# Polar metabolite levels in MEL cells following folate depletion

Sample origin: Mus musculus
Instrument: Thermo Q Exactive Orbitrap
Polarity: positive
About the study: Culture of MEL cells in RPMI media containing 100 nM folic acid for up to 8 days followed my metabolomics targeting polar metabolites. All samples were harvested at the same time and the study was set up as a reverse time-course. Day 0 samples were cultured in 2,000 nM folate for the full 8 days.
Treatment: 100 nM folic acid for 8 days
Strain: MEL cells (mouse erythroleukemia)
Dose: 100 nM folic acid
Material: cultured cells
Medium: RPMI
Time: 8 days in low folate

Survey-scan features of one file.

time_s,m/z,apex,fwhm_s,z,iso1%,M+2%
1164,127.970,9.7e4,6,-,-,-
1164,90.091,6.7e4,6,-,-,-
1164,495.883,5.8e4,3,-,-,-
1164,378.905,8.4e4,11,-,-,-
1165,286.928,2.4e5,7,-,-,-
1165,129.003,1.7e5,7,-,-,-
1165,358.880,9.3e4,6,-,-,-
1165,132.102,9.2e4,6,-,-,-
1165,305.157,7.0e4,3,-,-,-
1165,263.146,5.9e4,17,-,-,-
1166,226.936,8.7e4,10,-,-,-
1166,352.900,8.3e4,19,-,-,-
1166,272.915,6.7e4,8,-,-,-
1166,277.199,6.2e4,3,-,-,-
1166,282.221,5.7e4,3,-,-,-
1168,250.051,1.5e5,6,-,-,-
1171,274.935,5.5e5,5,-,-,-
1171,186.944,1.2e5,16,-,-,-
1171,546.803,1.2e5,9,-,-,-
1172,140.971,6.7e5,26,-,-,-
1172,128.949,4.5e5,6,-,-,-
1172,162.929,2.3e5,24,-,-,-
1172,128.992,1.4e5,6,-,-,-
1172,608.802,1.1e5,7,-,-,-
1172,130.159,9.2e4,13,-,-,-
1172,128.945,8.6e4,6,-,-,-
1172,714.766,7.7e4,6,-,-,-
1172,732.802,6.4e4,6,-,-,-
1172,502.812,2.1e5,10,1,10,5
1174,440.838,2.6e5,9,1,3,-
1174,396.874,2.3e5,10,-,-,-
1174,542.857,2.2e5,10,-,-,-
1174,480.856,2.2e5,10,-,-,-
1174,524.820,1.7e5,9,-,-,-
1174,670.802,9.1e4,6,-,-,-
1174,129.003,6.8e4,6,-,-,-
1174,736.748,5.7e4,6,-,-,-
1174,218.949,5.7e4,7,-,-,-
1174,418.856,3.4e5,9,1,3,-
1175,396.848,6.9e5,9,-,-,-
1175,312.892,5.7e5,10,1,1,-
1175,462.820,4.5e5,8,1,7,8
1175,268.902,2.7e5,10,-,-,-
1175,224.912,2.4e5,9,-,-,-
1175,502.838,2.0e5,9,-,-,-
1175,228.909,1.6e5,12,-,-,-
1175,692.784,1.2e5,7,-,-,-
1175,558.830,1.2e5,12,-,-,-
1175,102.128,1.1e5,12,-,-,-
1175,584.758,1.1e5,7,-,-,-
1175,518.787,9.1e4,7,-,-,-
1175,374.892,9.0e4,7,-,-,-
1175,104.071,9.0e4,12,-,-,-
1175,624.775,7.7e4,6,-,-,-
1175,144.138,7.3e4,12,-,-,-
1175,518.812,7.3e4,8,-,-,-
1175,500.869,5.9e4,10,-,-,-
1175,328.881,5.9e4,10,-,-,-
1175,374.827,5.9e4,10,-,-,-
1175,478.794,2.0e5,8,1,5,-
1175,456.812,1.1e5,9,-,-,-
1177,136.950,7.5e4,14,-,-,-
1177,284.867,6.6e4,6,-,-,-
1177,412.822,2.5e5,8,1,3,14
1178,372.829,3.4e5,9,-,-,-
1178,124.087,3.1e5,6,-,-,-
1178,97.991,1.8e5,6,-,-,-
1178,218.896,1.3e5,10,-,-,-
1178,123.040,1.3e5,6,-,-,-
1178,434.830,1.1e5,10,-,-,-
1178,139.018,1.0e5,4,-,-,-
1178,96.957,8.7e4,10,-,-,-
1178,496.830,7.5e4,10,-,-,-
1178,600.732,7.2e4,7,-,-,-
1179,72.081,4.8e5,12,-,-,-
1179,89.107,3.5e5,12,-,-,-
1179,102.055,3.2e5,6,-,-,-
1179,88.076,2.8e5,12,-,-,-
1179,84.044,1.5e5,6,-,-,-
1179,90.091,1.5e5,12,-,-,-
1179,87.092,1.1e5,12,-,-,-
1180,494.768,1.2e5,7,-,-,-
1180,412.848,9.9e4,9,-,-,-
1181,350.848,4.0e5,9,1,4,15
1181,328.866,3.1e5,9,1,5,20
1181,428.796,1.9e5,7,-,-,-
1181,244.883,1.8e5,12,-,-,-
1181,156.945,1.5e5,18,-,-,-
1181,450.804,1.4e5,7,-,-,-
1181,510.742,1.4e5,4,-,-,-
1181,222.917,1.0e5,12,-,-,-
1181,339.264,1.0e5,14,-,-,-
1181,284.876,9.6e4,7,-,-,-
1181,472.786,8.9e4,7,-,-,-
1181,596.787,7.2e4,7,-,-,-
1181,196.938,6.6e4,10,-,-,-
1181,534.786,6.3e4,6,-,-,-
1181,388.803,3.5e5,6,-,-,-
1181,512.804,1.0e5,7,-,-,-
1181,390.801,6.4e4,6,-,-,-
1182,284.837,5.9e5,10,-,-,-
1182,366.821,5.0e5,4,1,3,18
1182,404.777,3.1e5,9,1,3,29
1182,428.822,1.9e5,6,-,-,-
1182,444.770,1.8e5,5,-,-,-
1182,466.778,1.7e5,6,-,-,-
1182,590.779,1.5e5,10,-,-,-
1182,526.716,1.4e5,7,-,-,-
1182,574.805,1.3e5,7,-,-,-
1182,160.908,1.2e5,9,-,-,-
1182,178.903,1.2e5,18,-,-,-
1182,306.883,1.2e5,6,-,-,-
1182,528.778,1.1e5,9,-,-,-
1182,488.761,1.1e5,5,-,-,-
1182,346.837,1.0e5,4,-,-,-
1182,628.734,8.8e4,10,-,-,-
1182,406.840,7.7e4,10,-,-,-
1182,612.760,7.7e4,9,-,-,-
1182,284.196,6.5e4,20,-,-,-
1182,304.862,6.1e4,6,-,-,-
1182,300.841,5.8e4,9,-,-,-
1184,234.870,9.7e4,13,-,-,-
1184,316.815,9.1e4,3,-,-,-
1184,666.689,7.3e4,10,-,-,-
1187,338.806,7.4e5,15,1,3,24
1187,382.795,5.3e5,15,1,4,33
1187,146.926,4.4e5,6,-,-,-
1187,344.840,4.1e5,13,-,-,-
1187,420.751,3.2e5,13,1,3,29
1187,444.796,2.7e5,16,1,5,27
1187,544.753,1.9e5,13,-,-,-
1187,482.752,1.8e5,14,1,5,37
1187,238.891,1.7e5,17,-,-,-
1187,520.709,1.4e5,10,-,-,-
1187,460.745,1.2e5,10,-,-,-
1187,504.734,1.2e5,10,-,-,-
1187,566.733,9.1e4,7,-,-,-
1187,542.690,9.0e4,10,-,-,-
1187,476.718,8.1e4,15,-,-,-
1187,324.855,8.0e4,13,-,-,-
1187,283.842,7.9e4,6,-,-,-
1187,728.689,7.5e4,13,-,-,-
1187,132.102,7.3e4,17,-,-,-
1187,720.618,6.2e4,12,-,-,-
1188,606.753,2.5e5,16,-,-,-
1188,176.882,1.8e5,10,-,-,-
1188,164.897,1.1e5,13,-,-,-
1188,104.071,1.1e5,16,-,-,-
1188,102.128,1.0e5,16,-,-,-
1188,582.708,1.0e5,15,-,-,-
1188,744.664,9.5e4,12,-,-,-
1188,608.751,8.5e4,12,-,-,-
1188,506.796,7.2e4,16,-,-,-
1190,139.018,7.8e4,6,-,-,-
1190,112.931,7.5e4,4,-,-,-
1191,250.051,7.8e5,11,1,8,-
1191,113.107,5.5e5,17,-,-,-
1191,322.857,3.6e5,13,1,6,-
1191,129.139,2.9e5,12,-,-,-
1191,644.708,1.9e5,13,-,-,-
1191,156.042,1.5e5,17,-,-,-
1191,112.112,1.3e5,7,-,-,-
1191,116.107,9.7e4,12,-,-,-
1191,232.040,9.2e4,43,-,-,-
1191,320.836,9.1e4,13,-,-,-
1191,277.094,8.3e4,16,1,26,-
1191,172.116,5.9e4,16,-,-,-
1193,460.770,6.8e5,11,1,7,34
1193,558.663,1.1e5,12,-,-,-
1193,762.635,1.0e5,9,-,-,-
1193,277.834,9.9e4,9,-,-,-
1193,682.664,8.6e4,9,-,-,-
1193,782.619,8.3e4,10,-,-,-
1193,546.751,8.2e4,10,-,-,-
1193,424.812,7.2e4,10,-,-,-
1193,592.609,6.6e4,12,-,-,-
1194,638.700,6.6e5,13,-,-,-
1194,576.700,5.4e5,13,-,-,-
1194,622.726,5.3e5,10,1,10,41
1194,478.742,4.7e5,13,1,7,16
1194,560.726,4.5e5,15,1,11,46
1194,676.655,3.9e5,13,-,-,-
1194,436.725,3.8e5,11,-,-,-
1194,640.698,3.8e5,13,-,-,-
1194,660.682,3.3e5,16,-,-,-
1194,498.726,3.1e5,11,1,12,48
1194,522.770,2.8e5,11,1,4,27
1194,578.698,2.7e5,13,-,-,-
1194,678.654,2.5e5,13,1,28,-
1194,198.899,2.5e5,16,-,-,-
1194,598.682,2.0e5,16,1,20,45
1194,536.682,2.0e5,10,1,18,47
1194,516.698,2.0e5,6,1,13,31
1194,776.611,2.0e5,10,-,-,-
1194,238.875,1.9e5,15,-,-,-
1194,760.637,1.8e5,10,-,-,-
1194,422.814,1.7e5,12,-,-,-
1194,662.680,1.7e5,15,-,-,-
1194,574.637,1.6e5,13,-,-,-
1194,798.593,1.6e5,16,-,-,-
